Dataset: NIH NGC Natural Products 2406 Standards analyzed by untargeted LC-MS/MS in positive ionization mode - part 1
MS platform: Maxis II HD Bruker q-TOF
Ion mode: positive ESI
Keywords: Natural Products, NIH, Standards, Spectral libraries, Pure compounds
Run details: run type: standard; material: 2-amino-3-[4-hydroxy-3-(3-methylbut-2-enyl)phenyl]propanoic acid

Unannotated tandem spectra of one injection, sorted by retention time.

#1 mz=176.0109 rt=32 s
strong (>30%): 95.010 116.007 86.004 125.011 104.014
medium (5-30%): 86.994 107.000 146.009 96.001 96.017 87.996
weak (<5%): 95.080 103.956 87.099 73.074 134.978

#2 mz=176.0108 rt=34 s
strong (>30%): 95.010 86.005 116.006
medium (5-30%): 104.014 77.000 146.008 107.004 86.997 96.002 83.072 78.999 88.004 78.042
weak (<5%): 105.013 147.011 108.998 97.998 116.995

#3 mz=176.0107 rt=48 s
strong (>30%): 95.011 116.008 104.014 146.010
medium (5-30%): 77.000 86.005 116.987 85.989 109.992 86.983 89.999 147.013 125.015 107.998 77.989
weak (<5%): 137.003 140.995

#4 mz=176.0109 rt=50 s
strong (>30%): 95.010 104.017 86.006
medium (5-30%): 116.006 77.001 77.989 96.010 146.007 86.997 94.004 104.048 120.001 103.924 116.154 97.996
weak (<5%): 107.988 156.985 93.005

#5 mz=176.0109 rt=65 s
strong (>30%): 95.011 86.005 116.007 104.015
medium (5-30%): 125.012 146.007 87.998 109.991 118.003 95.122 107.000 95.042
weak (<5%): 95.998

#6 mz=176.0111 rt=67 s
strong (>30%): 95.010 86.003 104.015
medium (5-30%): 116.005 97.002 79.023 99.009 125.014 87.044 78.990 77.002 86.996 96.000 146.006 97.996 137.004 101.004
weak (<5%): 118.929

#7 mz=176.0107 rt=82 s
strong (>30%): 95.009 116.007 86.006 104.016
medium (5-30%): 96.003 125.013 106.999 137.006 118.998 86.997 86.109 102.954 146.010
weak (<5%): 120.003

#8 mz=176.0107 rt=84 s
strong (>30%): 95.010 104.015 86.003
medium (5-30%): 116.006 125.011 146.006 86.992 96.007 107.000
weak (<5%): 118.003 134.018 136.957 98.008 117.892 88.938

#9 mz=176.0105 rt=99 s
strong (>30%): 95.010 104.015
medium (5-30%): 116.006 107.000 86.002 77.989 86.990 146.007 113.020 76.999 95.995 110.143
weak (<5%): 96.012 137.006 96.993 90.997 125.015 118.946

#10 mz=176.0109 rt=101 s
strong (>30%): 116.007 95.011 86.007 104.014
medium (5-30%): 107.001 96.003 125.009 146.009 118.000 78.982 109.991 98.004 95.061 86.994 118.994 87.926 97.006
weak (<5%): 86.892

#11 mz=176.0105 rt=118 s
strong (>30%): 95.010 104.014
medium (5-30%): 116.006 86.005 146.008 125.014 107.002 96.000 117.002 99.008 76.999 98.000
weak (<5%): 86.993 118.000 115.984 77.990 74.981 78.014

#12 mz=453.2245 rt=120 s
strong (>30%): 291.173
medium (5-30%): 453.228 276.149 292.176 193.098 277.154
weak (<5%): 231.113 218.106 263.140 258.136 273.166 219.112 177.078 233.131 217.101 178.087 232.122 259.133

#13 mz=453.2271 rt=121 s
strong (>30%): 291.171
medium (5-30%): 453.224 276.148 292.175
weak (<5%): 277.153 218.107 258.136 97.031 263.144 193.102 232.123 273.162 230.106 217.094 230.141 178.083 233.130 99.082

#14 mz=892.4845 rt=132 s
strong (>30%): 891.476 892.479
weak (<5%): 892.273 891.234 891.293 892.641

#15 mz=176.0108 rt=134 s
strong (>30%): 95.010 104.014
medium (5-30%): 116.008 86.006 125.012 86.995 96.001 106.999 77.000 137.004 146.009
weak (<5%): 108.996 118.996 85.943 81.996 171.000 129.991 96.128

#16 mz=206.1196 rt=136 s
strong (>30%): 105.035 77.040 95.050
medium (5-30%): 106.052 206.120
weak (<5%): 188.109

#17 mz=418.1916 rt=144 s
strong (>30%): 79.022
medium (5-30%): 262.144 263.125 280.158 245.125 203.106 185.093 244.135 245.093
weak (<5%): 96.044 171.114 133.070 157.100 81.023 281.174 81.051 145.101 209.121

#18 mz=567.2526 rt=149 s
strong (>30%): 121.067 147.045 177.055 284.132 314.144 333.117 145.031
medium (5-30%): 370.099 169.137 285.136 271.028 255.017 489.676 315.151 228.028 490.171 197.135 213.055

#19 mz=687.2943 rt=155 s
strong (>30%): 177.056 145.030 344.151
medium (5-30%): 178.060 151.076
weak (<5%): 345.155 117.037 146.034 149.063 254.082 179.063 119.051

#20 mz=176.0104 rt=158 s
strong (>30%): 95.009 104.014 116.006
medium (5-30%): 86.005 96.006 146.007 125.012 102.954 117.005 76.999
weak (<5%): 86.994 152.992 79.022 107.001 81.999 77.967 118.945

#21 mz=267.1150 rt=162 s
strong (>30%): 249.103 250.104
medium (5-30%): 130.067 147.052 231.089 129.074 205.079 92.051 120.046 197.137 119.057 145.039 249.065 131.046 250.058 234.079 152.090
weak (<5%): 209.084

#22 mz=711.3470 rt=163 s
strong (>30%): 285.188 249.162 169.086 145.105 283.168 267.177
medium (5-30%): 81.063 193.104 157.097 445.231 239.178 265.162 393.250 286.184 401.248 329.197 119.088 123.079

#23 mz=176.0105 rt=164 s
strong (>30%): 95.009 116.006 86.004 104.014
medium (5-30%): 96.006 86.995 146.007 125.011 117.002 109.994 73.983 76.998 77.984 97.996 97.009
weak (<5%): 86.096 106.012 95.049

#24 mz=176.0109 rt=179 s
strong (>30%): 95.010 104.014 86.004 116.006
medium (5-30%): 77.001 146.008 125.011 77.988 72.994 106.999 86.990 96.001 129.010 117.999 85.979 119.927 137.157 108.995

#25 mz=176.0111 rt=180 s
strong (>30%): 95.009 86.005 104.014 146.009 116.007
medium (5-30%): 76.998 96.002 117.002 125.012 77.988 86.991 107.002 94.955 73.982 126.000 109.989
weak (<5%): 117.996 85.883

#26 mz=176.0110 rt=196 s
strong (>30%): 95.010 86.005
medium (5-30%): 104.015 116.007 86.993 125.012 107.002 146.010
weak (<5%): 96.002 105.013 147.008 97.008 116.995 107.985 76.996 129.993 147.924 102.956

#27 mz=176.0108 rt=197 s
strong (>30%): 95.010 104.015 116.006 86.006
medium (5-30%): 77.001 95.997 125.014 97.003 129.007 116.998 146.008 89.982
weak (<5%): 105.013 94.986 77.988 79.027 109.989 86.983

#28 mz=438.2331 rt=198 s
strong (>30%): 189.093 133.028
medium (5-30%): 190.094 147.048 151.041 105.035
weak (<5%): 204.135 346.133 77.038 173.080 105.072 302.148 119.088 300.142 145.028 152.967 121.095 205.091

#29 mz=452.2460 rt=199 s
strong (>30%): 175.113 204.141 133.064 148.077 191.108 194.082 250.147
medium (5-30%): 233.121 121.067 136.082 159.045 179.070 135.045 176.116 137.059 235.137 173.099 254.124

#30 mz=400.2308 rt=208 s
strong (>30%): 400.228
medium (5-30%): 344.165 345.169 288.102 260.107 316.168 261.116 290.114
weak (<5%): 302.115 356.163 317.181 289.105 305.139 330.141 346.179 328.142 276.099 384.193

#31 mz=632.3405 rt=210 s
strong (>30%): 632.336 400.227
medium (5-30%): 401.233 135.045 191.108 177.058 159.042 133.065
weak (<5%): 344.179 131.050 149.061 192.106 345.170 402.238 215.106 199.232 415.234 401.185

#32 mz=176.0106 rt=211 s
strong (>30%): 95.011
medium (5-30%): 104.014 116.008 86.004 107.001 105.012
weak (<5%): 77.988 97.005 154.969 137.004 125.009 97.995 113.025 96.002 126.010 107.989 129.006 94.987

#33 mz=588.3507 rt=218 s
strong (>30%): 588.347 400.231
medium (5-30%): 189.128 133.066 151.076 401.235 147.082 105.071
weak (<5%): 131.086 134.070 344.166 190.133 345.179 171.117 119.083 128.065 79.055 143.092

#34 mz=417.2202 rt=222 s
strong (>30%): 417.217 273.123 133.030
medium (5-30%): 159.054 200.107 199.054 255.112 205.060 171.058 158.063 274.128 361.154 161.072 133.073 217.061 142.067 216.890 134.025

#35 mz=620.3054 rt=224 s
strong (>30%): 544.250 588.273 620.297 589.276
medium (5-30%): 358.141 300.099 545.247 384.160 298.087 426.167 398.179 356.163 354.149 408.198 570.272 357.158 273.064 398.212

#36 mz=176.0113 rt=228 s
strong (>30%): 95.009 104.014 86.005 116.006
medium (5-30%): 95.997 125.011 85.889 146.004 87.995 108.004 76.997 129.013 137.002 109.985 101.980
weak (<5%): 120.961

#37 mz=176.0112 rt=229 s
strong (>30%): 95.011 104.014
medium (5-30%): 86.005 116.010 146.008 107.002 87.993 86.997 96.010
weak (<5%): 77.988 95.130

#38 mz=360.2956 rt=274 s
strong (>30%): 79.022 282.281
medium (5-30%): 247.246 265.254 156.138 191.178 138.140 111.118 149.136 121.104 240.268
weak (<5%): 70.068 283.287 240.232 85.099 124.118 80.026 93.071

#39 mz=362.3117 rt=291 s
strong (>30%): 284.298
medium (5-30%): 79.022 285.297
weak (<5%): 88.074 280.873 102.093 170.959 153.958 253.076 152.835 298.879 303.109 192.206 111.115 293.901 316.895

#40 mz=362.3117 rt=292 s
strong (>30%): 284.295 79.020
medium (5-30%): 285.299 74.061 138.938 163.953 170.969 85.066 102.092 209.879 153.961 97.033 116.104 284.129 203.873 152.950 268.879 147.921

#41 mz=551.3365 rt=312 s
strong (>30%): 361.195 473.320 305.130 417.255 249.068
medium (5-30%): 474.323 418.267 362.197 306.133 173.036 147.120
weak (<5%): 305.075 229.104 362.151 298.340 537.008 250.788 260.022

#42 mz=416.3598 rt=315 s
strong (>30%): 338.344 79.022 321.317
medium (5-30%): 303.306 322.325 339.352 83.085 251.240 93.070 95.087 139.150 109.096
weak (<5%): 97.101 265.252 107.084 170.155 114.092 110.102

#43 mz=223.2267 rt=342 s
strong (>30%): 150.138
medium (5-30%): 206.196 91.055 149.131 108.092 106.070 122.106 105.050 124.124 93.070 163.945 81.070 106.043 94.075 138.138 132.959 153.957
weak (<5%): 80.058

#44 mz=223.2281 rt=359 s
strong (>30%): 150.137 93.072 149.134 206.198 92.057 79.055
medium (5-30%): 136.122 94.075 124.118 96.089 95.046 108.093 121.102 135.117 143.959 125.134 110.108 120.093

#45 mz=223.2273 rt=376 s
strong (>30%): 150.137 120.090
medium (5-30%): 149.133 135.114 93.069 115.977 108.091 95.055 80.059 91.054 164.163 94.079 121.100 122.104 136.121 96.090 83.088 106.073

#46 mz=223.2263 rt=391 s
strong (>30%): 150.137
medium (5-30%): 149.133 107.085 91.053 206.198 93.067 122.095 136.117 162.137 140.933 133.077 105.046 106.074 107.069 79.053 207.207 81.071 121.103

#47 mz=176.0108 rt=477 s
strong (>30%): 95.010 116.006 104.015
medium (5-30%): 86.004 125.011 77.000 146.008 107.001 96.008
weak (<5%): 76.987 86.996 87.005 107.992 99.005 137.003 105.008 76.975 134.977

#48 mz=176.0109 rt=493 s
strong (>30%): 95.010 116.005 86.004 104.015 77.000
medium (5-30%): 125.013 95.999 77.989 105.015 106.999 146.009 118.991
weak (<5%): 86.999 98.019 116.995 102.951 108.008 79.025

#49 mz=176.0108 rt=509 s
strong (>30%): 95.010 86.002 104.013
medium (5-30%): 86.995 116.007 77.989 146.007 100.019 147.005 107.004 96.001 118.940 118.002 108.011 97.001
weak (<5%): 119.902 96.117 69.973
